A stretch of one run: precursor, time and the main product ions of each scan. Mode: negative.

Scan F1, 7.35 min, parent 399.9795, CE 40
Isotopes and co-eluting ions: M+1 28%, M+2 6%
Mass      Abundance
===================
203.0869  999
202.0788  998
201.0719  430
59.0140   149
235.9763  41
253.2249  35
336.3718  32
90.0316   30
182.0524  30
80.8864   29
160.8124  28

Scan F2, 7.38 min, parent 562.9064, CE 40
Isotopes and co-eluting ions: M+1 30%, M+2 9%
Mass      Abundance
===================
203.0869  999
202.0788  911
201.0713  445
202.9785  29
313.8220  26
295.8129  22

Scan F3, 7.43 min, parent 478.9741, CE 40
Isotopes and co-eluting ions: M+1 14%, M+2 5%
Mass      Abundance
===================
203.0868  999
202.0788  915
201.0716  423
219.0815  32
202.0532  21
232.8695  21
203.0334  20
203.0534  20

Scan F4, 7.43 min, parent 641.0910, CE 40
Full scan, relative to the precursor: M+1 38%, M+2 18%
Mass      Abundance
===================
203.0870  999
202.0788  944
201.0717  472
94.9971   28
202.9778  27

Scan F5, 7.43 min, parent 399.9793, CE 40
Mass      Abundance
===================
203.0868  999
202.0788  976
201.0713  450
59.0140   90
235.9741  49

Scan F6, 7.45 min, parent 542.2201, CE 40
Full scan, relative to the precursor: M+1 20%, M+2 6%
Mass      Abundance
===================
203.0871  999
202.0788  946
201.0713  434
542.2269  49
202.9785  25
219.0816  23
59.0144   23

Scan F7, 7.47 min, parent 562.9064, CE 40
Mass      Abundance
===================
203.0871  999
202.0788  966
201.0717  447
219.0823  40
202.9786  32
313.8204  24

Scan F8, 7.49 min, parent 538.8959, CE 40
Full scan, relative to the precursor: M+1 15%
Mass      Abundance
===================
202.0788  999
203.0869  902
201.0714  368
219.0815  25

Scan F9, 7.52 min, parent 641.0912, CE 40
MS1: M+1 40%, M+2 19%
Mass      Abundance
===================
203.0869  999
202.0788  998
201.0718  441
445.9908  26
203.0520  25
110.0272  21
65.0784   20
84.9772   20
237.9077  20

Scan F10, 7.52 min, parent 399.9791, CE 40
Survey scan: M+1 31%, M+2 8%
Mass      Abundance
===================
202.0788  999
203.0869  983
201.0714  468
59.0138   128
235.9736  56
141.0168  23
202.9785  22

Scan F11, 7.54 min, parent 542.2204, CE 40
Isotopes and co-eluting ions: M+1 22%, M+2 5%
Mass      Abundance
===================
203.0870  999
202.0788  936
201.0714  393
542.2219  40
219.0812  21

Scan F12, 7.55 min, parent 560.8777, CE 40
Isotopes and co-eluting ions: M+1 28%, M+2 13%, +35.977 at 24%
Mass      Abundance
===================
203.0871  999
202.0788  926
201.0717  403
202.9783  25
201.0340  24
219.0812  24
335.8025  21

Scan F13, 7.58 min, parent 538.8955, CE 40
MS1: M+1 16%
Mass      Abundance
===================
203.0871  999
202.0788  964
201.0713  384
313.8222  32
153.8635  23
538.8956  22
202.0577  22
180.1144  22

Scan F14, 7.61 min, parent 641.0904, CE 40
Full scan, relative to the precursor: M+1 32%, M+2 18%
Mass      Abundance
===================
202.0788  999
203.0871  984
201.0714  398
219.0830  36
201.0929  32
202.0532  29
202.1145  23

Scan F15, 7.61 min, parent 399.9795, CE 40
Mass      Abundance
===================
203.0868  999
202.0788  798
201.0713  375
59.0140   78
235.9743  49
77.0487   21

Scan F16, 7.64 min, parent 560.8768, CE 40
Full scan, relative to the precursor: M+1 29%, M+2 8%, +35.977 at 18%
Mass      Abundance
===================
203.0870  999
202.0788  981
201.0714  444
233.8547  26
424.1902  21
207.7952  20

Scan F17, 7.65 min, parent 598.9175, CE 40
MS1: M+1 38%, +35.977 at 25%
Mass      Abundance
===================
203.0869  999
202.0788  862
201.0715  439
202.1030  36
203.0521  23
61.9160   21

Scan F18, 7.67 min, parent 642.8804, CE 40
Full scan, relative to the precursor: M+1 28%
Mass      Abundance
===================
203.0871  999
202.0788  950
201.0714  426
219.0830  21

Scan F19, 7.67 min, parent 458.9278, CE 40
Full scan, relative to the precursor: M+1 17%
Mass      Abundance
===================
203.0871  999
202.0788  898
201.0715  463

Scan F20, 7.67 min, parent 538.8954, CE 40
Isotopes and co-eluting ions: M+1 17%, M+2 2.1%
Mass      Abundance
===================
203.0871  999
202.0788  948
201.0710  410
313.8206  57
520.8782  25
78.9592   22

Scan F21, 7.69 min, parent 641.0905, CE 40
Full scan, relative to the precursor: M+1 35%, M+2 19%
Mass      Abundance
===================
203.0870  999
202.0788  926
201.0715  436

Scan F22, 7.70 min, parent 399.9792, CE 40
Mass      Abundance
===================
203.0870  999
202.0788  958
201.0712  439
59.0139   89
235.9752  56
202.9776  24
202.0581  24
203.0536  20

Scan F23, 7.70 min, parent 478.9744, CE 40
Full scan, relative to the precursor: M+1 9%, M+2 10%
Mass      Abundance
===================
203.0870  999
202.0788  942
201.0717  415
202.0534  22
219.0813  21

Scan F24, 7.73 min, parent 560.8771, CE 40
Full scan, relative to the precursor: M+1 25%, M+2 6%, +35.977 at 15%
Mass      Abundance
===================
203.0869  999
202.0788  931
201.0717  364
219.0821  33
202.0535  26
233.8542  23
335.7993  23

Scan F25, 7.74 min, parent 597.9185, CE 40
Mass      Abundance
===================
203.0867  999
202.0788  913
201.0715  427

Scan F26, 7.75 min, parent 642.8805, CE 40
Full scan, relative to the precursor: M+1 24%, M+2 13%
Mass      Abundance
===================
202.0788  999
203.0871  980
201.0715  353
203.0536  24
375.7973  23

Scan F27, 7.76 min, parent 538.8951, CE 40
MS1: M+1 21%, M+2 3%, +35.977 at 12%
Mass      Abundance
===================
203.0868  999
202.0788  886
201.0715  388
313.8204  58
538.8945  37
201.0928  29
326.6534  25
78.9590   23
220.0858  21

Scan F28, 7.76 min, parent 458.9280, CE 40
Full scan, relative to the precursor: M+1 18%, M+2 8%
Mass      Abundance
===================
202.0788  999
203.0870  995
201.0715  433
202.9778  42
219.0825  28

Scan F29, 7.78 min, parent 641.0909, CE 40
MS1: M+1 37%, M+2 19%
Mass      Abundance
===================
203.0870  999
202.0788  956
201.0711  372
94.9971   35
219.0819  30
202.9787  28

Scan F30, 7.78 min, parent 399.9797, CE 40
Mass      Abundance
===================
203.0869  999
202.0788  904
201.0714  439
59.0139   108
235.9749  53
203.0537  23
202.9795  20

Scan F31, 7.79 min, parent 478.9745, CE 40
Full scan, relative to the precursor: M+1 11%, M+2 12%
Mass      Abundance
===================
203.0868  999
202.0788  994
201.0715  439
242.9878  21
449.7062  20

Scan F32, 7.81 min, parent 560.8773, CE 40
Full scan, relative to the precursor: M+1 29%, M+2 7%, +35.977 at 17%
Mass      Abundance
===================
203.0870  999
202.0788  934
201.0715  374
233.8545  34
202.9782  26
335.8017  25

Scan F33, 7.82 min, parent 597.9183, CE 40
Mass      Abundance
===================
203.0872  999
202.0788  997
201.0712  409
106.8847  26
368.2132  21
238.7523  20
311.9816  20

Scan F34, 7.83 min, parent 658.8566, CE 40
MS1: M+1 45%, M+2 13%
Mass      Abundance
===================
203.0869  999
202.0788  894
201.0716  394
219.0821  23
202.1146  22
607.1807  20
282.8606  20
444.8265  20

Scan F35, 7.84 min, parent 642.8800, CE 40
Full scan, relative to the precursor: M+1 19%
Mass      Abundance
===================
203.0869  999
202.0788  865
201.0715  419
375.7934  36
219.0813  28
203.0525  25
202.0535  23
66.9662   20

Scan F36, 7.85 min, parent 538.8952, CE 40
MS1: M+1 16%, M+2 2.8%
Mass      Abundance
===================
203.0868  999
202.0788  995
201.0715  349
313.8202  73
538.8938  37
78.9592   34
219.0815  31
409.8427  27
520.8890  24
202.9778  22

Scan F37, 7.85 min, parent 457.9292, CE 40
Mass      Abundance
===================
202.0788  999
203.0871  987
201.0716  367
219.0813  28
275.8634  23

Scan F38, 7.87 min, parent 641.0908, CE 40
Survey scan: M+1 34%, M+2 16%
Mass      Abundance
===================
202.0788  999
203.0868  939
201.0715  383
202.9764  29

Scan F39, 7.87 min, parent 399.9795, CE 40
Mass      Abundance
===================
202.0788  999
203.0872  945
201.0716  389
59.0140   82
235.9751  46
202.0536  23
202.9777  22

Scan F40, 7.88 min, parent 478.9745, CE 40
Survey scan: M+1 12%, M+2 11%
Mass      Abundance
===================
203.0870  999
202.0788  954
201.0714  360
219.0823  26

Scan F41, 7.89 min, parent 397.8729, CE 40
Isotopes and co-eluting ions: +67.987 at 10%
Mass      Abundance
===================
202.0788  999
203.0870  995
201.0714  395
233.8682  103
189.8786  98
68.9132   32
268.9225  32

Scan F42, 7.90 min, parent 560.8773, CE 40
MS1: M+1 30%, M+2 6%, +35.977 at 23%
Mass      Abundance
===================
202.0788  999
203.0868  966
201.0716  374
335.8037  89
63.0776   35
202.9789  34
76.0714   30

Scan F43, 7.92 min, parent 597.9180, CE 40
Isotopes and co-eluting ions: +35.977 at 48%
Mass      Abundance
===================
203.0867  999
202.0788  962
201.0716  372
393.2592  29
101.0559  28
60.0442   28
308.6944  28
410.7192  27

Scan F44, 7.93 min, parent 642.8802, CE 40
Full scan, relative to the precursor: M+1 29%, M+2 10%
Mass      Abundance
===================
203.0870  999
202.0788  968
201.0717  412
202.0556  71
375.7971  48
296.1217  40
367.8846  34
607.1743  32
624.6390  31

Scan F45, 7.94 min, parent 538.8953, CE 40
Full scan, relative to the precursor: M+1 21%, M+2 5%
Mass      Abundance
===================
203.0868  999
202.0788  982
201.0709  418
313.8196  106
538.8963  51
326.8875  50
427.8522  39
104.1028  37
344.1263  35
445.2634  32
109.9801  30

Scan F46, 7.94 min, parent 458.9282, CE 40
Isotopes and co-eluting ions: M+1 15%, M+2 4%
Mass      Abundance
===================
203.0869  999
202.0788  928
201.0712  421
275.8624  48
217.8578  40
60.0693   37
203.0513  37
219.0803  31
252.7184  30

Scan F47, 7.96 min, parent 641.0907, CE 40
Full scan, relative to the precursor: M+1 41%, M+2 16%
Mass      Abundance
===================
203.0873  999
202.0788  963
201.0721  370
274.8011  36
94.9973   35
74.9006   28

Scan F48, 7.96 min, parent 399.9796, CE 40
Mass      Abundance
===================
202.0788  999
203.0871  961
201.0717  441
59.0139   151
235.9740  72
392.2285  34
82.0961   31
253.9672  29
390.0576  29
397.2976  28

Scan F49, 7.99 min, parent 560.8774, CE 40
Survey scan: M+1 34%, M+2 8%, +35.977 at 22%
Mass      Abundance
===================
203.0869  999
202.0788  975
201.0714  434
335.8052  56
233.8559  46
202.9777  46
291.7646  35
150.8600  33
261.9048  30
385.1665  30
63.0383   28
192.9093  27
500.2722  27
74.8937   27

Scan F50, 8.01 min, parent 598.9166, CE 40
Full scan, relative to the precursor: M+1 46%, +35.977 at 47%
Mass      Abundance
===================
202.0788  999
203.0869  923
201.0719  336
506.9518  35
202.9138  28
101.0604  27
170.8083  26

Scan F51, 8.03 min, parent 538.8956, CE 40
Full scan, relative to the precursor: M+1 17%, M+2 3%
Mass      Abundance
===================
203.0870  999
202.0788  974
201.0715  383
313.8204  43
171.0428  22
398.6774  21

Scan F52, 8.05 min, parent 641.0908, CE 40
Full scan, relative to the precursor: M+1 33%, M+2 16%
Mass      Abundance
===================
203.0869  999
202.0788  870
201.0714  348
219.0827  29
94.9974   25
202.0580  23
596.1217  22

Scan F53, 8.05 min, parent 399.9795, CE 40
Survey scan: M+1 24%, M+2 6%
Mass      Abundance
===================
203.0869  999
202.0788  925
201.0716  376
59.0140   87
219.0833  27
235.9756  24
202.9783  23
222.7463  21
201.0342  21

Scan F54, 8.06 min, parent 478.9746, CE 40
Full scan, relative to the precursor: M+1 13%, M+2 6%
Mass      Abundance
===================
203.0868  999
202.0788  850
201.0715  376
219.0826  27
232.8685  20

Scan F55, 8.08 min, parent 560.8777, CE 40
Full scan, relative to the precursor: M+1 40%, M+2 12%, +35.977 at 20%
Mass      Abundance
===================
203.0870  999
202.0788  912
201.0714  366
335.8022  21
203.0334  21
497.2391  20

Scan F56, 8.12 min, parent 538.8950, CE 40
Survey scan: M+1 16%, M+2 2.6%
Mass      Abundance
===================
202.0788  999
203.0871  996
201.0717  328
313.8227  38
202.0532  33
202.9788  22

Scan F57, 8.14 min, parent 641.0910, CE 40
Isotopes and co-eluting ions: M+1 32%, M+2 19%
Mass      Abundance
===================
203.0868  999
202.0788  988
201.0714  360
94.9975   27
219.0831  24
202.9782  23

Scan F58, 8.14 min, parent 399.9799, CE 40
Mass      Abundance
===================
203.0868  999
202.0788  991
201.0715  357
59.0140   85
235.9742  40
202.1029  38
219.0831  21

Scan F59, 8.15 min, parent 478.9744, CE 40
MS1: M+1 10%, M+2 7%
Mass      Abundance
===================
202.0788  999
203.0872  982
201.0718  317
425.8802  34
156.8199  32
270.0204  30
78.0088   27

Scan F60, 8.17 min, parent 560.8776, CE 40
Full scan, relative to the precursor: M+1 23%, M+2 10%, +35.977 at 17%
Mass      Abundance
===================
202.0788  999
203.0872  986
201.0716  346

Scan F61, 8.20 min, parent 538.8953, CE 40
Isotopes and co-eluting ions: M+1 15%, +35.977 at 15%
Mass      Abundance
===================
203.0870  999
202.0788  986
201.0715  385
219.0817  41
313.8196  32
203.0530  30
81.9682   23
312.2858  21
436.2316  21
193.0151  21
429.8271  20

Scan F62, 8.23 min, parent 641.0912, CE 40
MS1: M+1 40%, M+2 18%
Mass      Abundance
===================
203.0867  999
202.0788  980
201.0716  343
544.0616  35
202.9779  24
219.0828  24
203.0522  24
118.0025  21
94.9970   20

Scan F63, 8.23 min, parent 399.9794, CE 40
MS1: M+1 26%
Mass      Abundance
===================
203.0870  999
202.0788  896
201.0714  359
59.0140   70
235.9743  44
203.0536  22

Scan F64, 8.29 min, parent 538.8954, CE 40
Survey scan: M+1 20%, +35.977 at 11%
Mass      Abundance
===================
203.0868  999
202.0788  939
201.0716  348
202.1031  38
237.2169  22

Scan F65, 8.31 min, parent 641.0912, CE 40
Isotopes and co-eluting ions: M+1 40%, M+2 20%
Mass      Abundance
===================
203.0869  999
202.0788  981
201.0714  333
94.9968   28
219.0805  23

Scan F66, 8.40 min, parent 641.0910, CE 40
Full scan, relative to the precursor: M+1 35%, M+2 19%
Mass      Abundance
===================
202.0788  999
203.0871  952
201.0717  327
94.9973   27
376.4430  27
202.0568  21
391.0377  21

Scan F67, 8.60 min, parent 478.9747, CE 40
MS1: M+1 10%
Mass      Abundance
===================
203.0869  999
202.0788  952
201.0714  365
478.9777  25
392.9754  25
219.0826  24
173.1491  22

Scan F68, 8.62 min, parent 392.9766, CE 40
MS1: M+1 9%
Mass      Abundance
===================
203.0868  999
202.0788  971
201.0715  350
392.9766  61
57.9637   21

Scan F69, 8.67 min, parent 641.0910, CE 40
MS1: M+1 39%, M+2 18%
Mass      Abundance
===================
203.0871  999
202.0788  841
201.0720  269
202.0535  28

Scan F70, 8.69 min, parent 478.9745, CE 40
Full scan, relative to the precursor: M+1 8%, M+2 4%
Mass      Abundance
===================
203.0866  999
202.0788  970
201.0713  330
202.1030  43

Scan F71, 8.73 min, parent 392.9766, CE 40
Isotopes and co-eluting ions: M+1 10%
Mass      Abundance
===================
203.0868  999
202.0788  885
201.0715  382
392.9792  61
203.0516  25
152.1925  22

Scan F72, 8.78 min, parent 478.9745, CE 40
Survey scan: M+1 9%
Mass      Abundance
===================
203.0868  999
202.0788  905
201.0714  337
202.9782  27
219.0834  25
219.9716  22
99.0425   20
414.4412  20

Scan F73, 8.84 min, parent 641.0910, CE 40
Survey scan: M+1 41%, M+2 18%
Mass      Abundance
===================
203.0870  999
202.0788  993
201.0718  350
94.9973   31
203.0518  26
544.0552  25
202.9776  24
75.0762   22
515.5823  20

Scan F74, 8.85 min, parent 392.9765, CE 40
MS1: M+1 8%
Mass      Abundance
===================
203.0869  999
202.0788  918
201.0715  393
392.9778  64
202.9793  25

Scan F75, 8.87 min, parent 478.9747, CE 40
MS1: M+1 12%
Mass      Abundance
===================
203.0868  999
202.0788  963
201.0720  287
212.1037  20

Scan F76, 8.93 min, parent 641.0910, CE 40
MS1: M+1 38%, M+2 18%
Mass      Abundance
===================
203.0869  999
202.0788  869
201.0715  401
202.1027  40
117.8423  25
588.3524  24
233.1628  23
68.9957   22
104.0617  21
219.0764  21

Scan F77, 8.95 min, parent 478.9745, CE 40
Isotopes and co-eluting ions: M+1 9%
Mass      Abundance
===================
203.0868  999
202.0788  959
201.0717  300
242.9854  35
478.9718  34
161.1246  24
203.0520  23
158.8090  21

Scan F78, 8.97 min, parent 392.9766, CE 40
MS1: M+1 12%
Mass      Abundance
===================
203.0868  999
202.0788  921
201.0719  287
392.9754  41
99.9260   27
203.0523  23
289.9794  21
116.9285  20

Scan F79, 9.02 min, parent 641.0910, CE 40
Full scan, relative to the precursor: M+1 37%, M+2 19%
Mass      Abundance
===================
203.0870  999
202.0788  949
201.0719  299
202.0531  33
202.9775  22

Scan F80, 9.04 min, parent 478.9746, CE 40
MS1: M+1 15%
Mass      Abundance
===================
202.0788  999
203.0871  959
201.0714  301
478.9808  40
203.0522  22

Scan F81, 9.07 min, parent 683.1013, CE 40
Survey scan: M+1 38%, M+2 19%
Mass      Abundance
===================
203.0869  999
202.0788  906
201.0717  311
203.0527  25
202.9791  23

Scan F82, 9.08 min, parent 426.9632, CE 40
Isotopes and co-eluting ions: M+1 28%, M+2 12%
Mass      Abundance
===================
203.0870  999
202.0788  941
201.0717  375
116.9286  134
194.9050  40
237.9764  21
147.8831  21
304.9388  21

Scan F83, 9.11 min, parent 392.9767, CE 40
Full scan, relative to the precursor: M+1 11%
Mass      Abundance
===================
203.0871  999
202.0788  873
201.0720  300
392.9777  62
202.9789  26
116.9289  25

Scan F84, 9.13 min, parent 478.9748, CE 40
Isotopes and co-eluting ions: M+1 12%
Mass      Abundance
===================
203.0869  999
202.0788  890
201.0712  294
202.9790  29
203.0523  28
199.8510  23
142.9769  20

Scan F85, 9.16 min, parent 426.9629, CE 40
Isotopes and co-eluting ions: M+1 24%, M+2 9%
Mass      Abundance
===================
203.0867  999
202.0788  884
201.0716  281
116.9286  96
203.0520  27
202.0587  23
320.1956  22
157.9209  21
202.9784  20

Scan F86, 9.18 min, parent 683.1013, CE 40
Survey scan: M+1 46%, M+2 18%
Mass      Abundance
===================
203.0866  999
202.0788  916
201.0714  330
59.0138   33

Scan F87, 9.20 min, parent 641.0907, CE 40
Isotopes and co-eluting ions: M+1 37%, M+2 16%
Mass      Abundance
===================
203.0870  999
202.0788  925
201.0717  294
202.9765  27
94.9974   23
443.3924  21
607.1267  21

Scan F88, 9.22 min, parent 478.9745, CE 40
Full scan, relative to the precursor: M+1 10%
Mass      Abundance
===================
202.0788  999
203.0870  977
201.0714  316
392.9756  48
338.7598  35
242.9867  34
203.0525  31

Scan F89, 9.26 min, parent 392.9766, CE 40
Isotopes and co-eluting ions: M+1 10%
Mass      Abundance
===================
203.0870  999
202.0788  947
201.0711  344
392.9786  59
203.0525  29
116.9292  29
219.0829  26

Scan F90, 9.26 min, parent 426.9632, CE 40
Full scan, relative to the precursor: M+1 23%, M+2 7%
Mass      Abundance
===================
202.0788  999
203.0869  986
201.0715  348
116.9288  107
194.9072  28
202.0583  24
78.0347   21

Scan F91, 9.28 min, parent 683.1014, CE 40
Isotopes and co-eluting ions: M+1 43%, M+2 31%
Mass      Abundance
===================
203.0870  999
202.0788  944
201.0719  290
59.0139   25
319.0185  22
489.1020  21
390.9940  21

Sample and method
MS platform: Thermo Orbitrap Exploris 120
Run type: pooled QC
Run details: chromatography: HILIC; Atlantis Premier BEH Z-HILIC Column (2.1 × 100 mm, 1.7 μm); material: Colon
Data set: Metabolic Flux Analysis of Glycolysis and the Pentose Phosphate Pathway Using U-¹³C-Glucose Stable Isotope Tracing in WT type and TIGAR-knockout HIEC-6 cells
